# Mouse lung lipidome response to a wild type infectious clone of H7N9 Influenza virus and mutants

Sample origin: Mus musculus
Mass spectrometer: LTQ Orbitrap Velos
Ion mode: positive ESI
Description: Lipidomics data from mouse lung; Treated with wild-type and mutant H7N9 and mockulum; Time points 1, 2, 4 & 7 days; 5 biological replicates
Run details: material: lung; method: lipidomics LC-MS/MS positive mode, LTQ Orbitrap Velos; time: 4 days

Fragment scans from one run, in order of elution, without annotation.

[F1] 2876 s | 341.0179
81.087	12
95.108	23
97.120	24
109.100	21
111.101	11
137.081	14
285.240	60
323.242	25
324.994	100
326.045	13

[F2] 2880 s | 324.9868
97.087	8
165.133	8
265.254	20
268.311	11
279.227	25
280.164	23
289.239	14
293.210	8
306.285	14
307.220	100

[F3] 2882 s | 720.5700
184.003	100
185.017	16
702.591	23

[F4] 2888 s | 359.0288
125.113	10
296.245	44
299.249	9
301.346	8
313.321	23
314.228	98
317.118	30
340.335	15
341.346	100
342.263	17

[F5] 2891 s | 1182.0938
573.108	19
601.107	57
673.160	15
701.011	60
1164.205	14
1165.061	100

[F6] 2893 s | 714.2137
184.000	4
355.134	60
371.039	100
573.596	4
655.472	33
669.255	4
695.766	5
696.575	7

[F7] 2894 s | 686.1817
149.045	11
184.074	15
223.064	21
225.044	16
281.051	22
285.010	33
299.061	30
355.070	100
359.030	15
361.026	18

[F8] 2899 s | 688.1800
355.036	42
356.113	21
357.018	52
371.076	84
372.088	50
373.048	100
373.950	5
547.505	52
670.502	7
671.286	7

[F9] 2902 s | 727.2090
184.034	28
339.327	16
398.385	25
543.571	16
544.529	16
629.637	35
667.540	100
668.542	64
682.346	90
709.669	24

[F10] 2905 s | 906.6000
341.068	25
355.117	54
429.126	100
430.114	20
601.570	36
846.663	30
848.677	76
863.829	29
889.004	73
889.809	39

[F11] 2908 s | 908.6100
258.006	8
283.044	6
431.131	6
603.541	100
649.571	25
651.607	24
807.565	7
890.821	6

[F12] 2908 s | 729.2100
184.022	100
185.107	13
631.603	5
668.909	5
669.572	11
710.726	9
711.706	9

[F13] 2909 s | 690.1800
184.019	100
357.054	53
358.113	19
359.080	28
371.178	26
372.094	32
373.104	100
374.094	50
375.093	52
672.770	25

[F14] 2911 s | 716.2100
184.014	64
355.225	47
356.152	33
357.115	40
371.164	63
372.079	53
373.187	100
575.656	38
656.470	24
698.495	21

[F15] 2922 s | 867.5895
567.368	14
604.550	47
607.586	29
682.701	100
786.877	13
804.233	35
809.748	17
822.619	13
849.660	47
850.612	17

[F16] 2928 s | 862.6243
520.520	40
538.479	13
677.646	12
844.652	100

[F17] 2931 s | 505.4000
283.137	16
442.296	11
445.335	11
447.093	16
460.407	76
461.338	11
486.749	12
487.456	100
488.345	30
489.122	11

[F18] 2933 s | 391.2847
71.101	12
113.070	34
148.982	100
167.008	21
261.029	23
279.184	90
373.337	7

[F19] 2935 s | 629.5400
203.100	4
269.168	5
270.171	6
341.274	48
342.267	100
343.240	61
629.533	8

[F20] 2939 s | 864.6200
184.063	21
521.638	13
522.606	13
679.677	74
779.567	27
804.848	10
806.596	54
832.594	9
846.632	100
847.700	11

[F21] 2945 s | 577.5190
135.059	4
163.135	3
239.145	17
247.163	7
265.170	40
313.288	5
321.274	9
503.556	5
559.500	9
577.513	100

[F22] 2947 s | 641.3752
194.994	100
341.391	12
355.408	37
560.555	10
578.504	25
596.646	19
605.775	9
622.567	13
623.500	48
624.402	22

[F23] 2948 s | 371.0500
116.968	15
195.036	100
268.950	8
310.997	10
329.008	10
353.044	5
371.055	6

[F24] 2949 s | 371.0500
128.992	11
146.999	10
194.973	29
241.101	10
259.157	34
294.957	12
310.963	10
328.972	100
352.979	33
355.066	60

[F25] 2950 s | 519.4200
264.288	22
265.291	12
459.361	17
461.247	14
474.428	68
475.528	11
500.677	26
501.469	100
502.380	26
503.250	14

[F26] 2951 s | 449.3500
85.107	30
99.066	27
141.031	72
142.131	53
289.179	29
290.118	94
291.114	100
308.257	33
309.172	34
431.306	37

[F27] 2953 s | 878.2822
280.997	20
341.067	12
355.056	100
371.058	30
429.153	21
445.137	29
503.097	24
519.033	10
577.196	13
815.122	48

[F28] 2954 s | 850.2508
281.031	12
355.078	68
371.150	19
429.126	16
445.095	21
503.128	20
519.106	8
577.237	12
814.628	20
815.255	100

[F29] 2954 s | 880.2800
281.067	28
355.046	100
356.047	70
357.069	72
371.169	29
373.111	23
445.216	34
505.141	44
816.731	29
817.360	75

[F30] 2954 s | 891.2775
606.406	34
627.528	49
628.614	100
805.715	31
827.747	35
832.080	34
832.751	48
854.604	48
872.583	85
873.637	81

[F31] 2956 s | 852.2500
281.081	11
355.054	30
356.171	18
357.116	19
373.175	12
431.143	9
505.113	14
579.093	11
816.501	23
817.202	100

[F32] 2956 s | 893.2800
633.873	46
635.618	30
707.790	33
794.815	32
816.878	38
833.676	42
834.698	67
849.035	32
874.687	32
875.668	100

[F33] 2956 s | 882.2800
354.975	37
356.027	34
357.106	58
358.131	26
359.146	17
372.068	16
373.033	24
447.118	21
505.182	15
819.187	100

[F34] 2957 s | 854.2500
355.050	16
356.084	11
357.104	27
358.156	10
359.153	8
373.137	10
447.069	9
505.158	8
818.617	23
819.276	100

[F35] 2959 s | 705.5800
184.073	100
185.077	26
186.078	10

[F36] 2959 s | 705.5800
183.995	100
184.999	28
186.002	13
687.592	16

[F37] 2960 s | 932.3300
287.042	70
348.224	27
627.569	100
672.559	30
675.762	13
694.473	14
872.960	18
873.688	20
874.539	16
914.748	64

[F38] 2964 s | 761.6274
183.995	100
184.996	19
576.570	6
620.594	10
701.861	5
702.568	7
718.533	13
725.674	7
743.657	14
744.721	5

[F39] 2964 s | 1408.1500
703.600	58
704.621	100
705.606	56
886.716	29
887.702	69
888.680	51

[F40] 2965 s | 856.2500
184.015	84
355.205	9
357.113	27
358.062	17
359.078	20
449.197	9
507.144	8
671.557	9
820.571	33
821.315	100

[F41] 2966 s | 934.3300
628.593	17
629.620	35
635.587	21
643.531	22
649.300	19
674.697	100
783.740	20
889.777	16
916.044	55
916.785	53

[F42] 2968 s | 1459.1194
703.598	54
756.590	78
770.619	9
939.662	100

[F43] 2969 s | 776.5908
183.959	52
392.243	13
593.568	9
635.542	36
650.602	8
717.488	21
718.564	100
740.929	14
757.865	7
758.645	54

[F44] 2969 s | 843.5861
123.091	7
184.073	73
185.077	11
193.037	23
207.053	7
219.052	5
221.068	100

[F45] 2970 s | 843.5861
184.105	14
220.991	34
573.477	6
583.630	13
623.617	8
651.563	43
658.672	36
783.768	7
784.602	8
825.668	100

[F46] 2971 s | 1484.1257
703.613	47
704.587	11
705.610	4
780.614	6
781.579	15
782.614	81
796.643	8
963.725	6
964.693	16
965.660	100

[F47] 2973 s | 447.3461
99.091	15
141.079	64
148.982	5
289.096	100
307.148	29
431.107	14

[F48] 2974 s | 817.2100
184.003	63
414.385	12
518.389	13
632.702	37
675.605	19
756.669	17
757.671	16
781.805	13
798.738	100
799.757	68

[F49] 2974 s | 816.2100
184.002	100
355.064	13
630.588	30
631.620	75
674.514	33
675.660	36
731.597	13
757.557	12
797.665	44
798.745	69

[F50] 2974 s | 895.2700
635.673	18
651.731	27
747.178	16
835.019	27
835.804	32
836.681	39
858.828	17
859.875	14
876.799	100
877.820	79

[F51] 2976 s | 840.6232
184.002	19
655.612	100
781.615	7
782.601	48
822.770	8

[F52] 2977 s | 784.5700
184.008	100
184.990	24
185.992	9
766.689	7

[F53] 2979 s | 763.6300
183.949	83
184.954	14
577.541	17
578.510	100
622.521	72
704.649	6
705.576	8
727.642	7
745.629	31
746.532	10

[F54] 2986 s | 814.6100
184.073	100
185.077	5
207.053	32
629.547	16
673.520	12

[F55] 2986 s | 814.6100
184.028	11
207.012	5
608.630	4
627.648	7
628.574	10
629.583	100
673.555	54
755.194	4
756.611	59
796.650	16

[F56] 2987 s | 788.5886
183.983	18
603.573	100
647.527	59
729.553	4
730.564	12
770.647	8

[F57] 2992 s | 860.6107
104.107	6
120.966	9
184.073	100
185.077	9
207.998	54
262.050	12
603.537	8
653.545	10
675.527	13
860.619	4

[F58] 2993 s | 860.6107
258.056	41
603.557	69
633.651	13
653.568	22
675.653	100
759.695	25
773.555	38
778.634	22
842.711	74
843.817	14

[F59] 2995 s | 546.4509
447.310	100
483.424	15
486.401	6
487.440	8
488.527	10
501.426	9
510.406	10
527.840	10
528.489	73
529.449	50

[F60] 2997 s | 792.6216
183.986	84
522.395	18
606.619	20
607.655	92
623.590	22
651.625	100
733.584	22
734.688	38
774.659	50
792.631	20
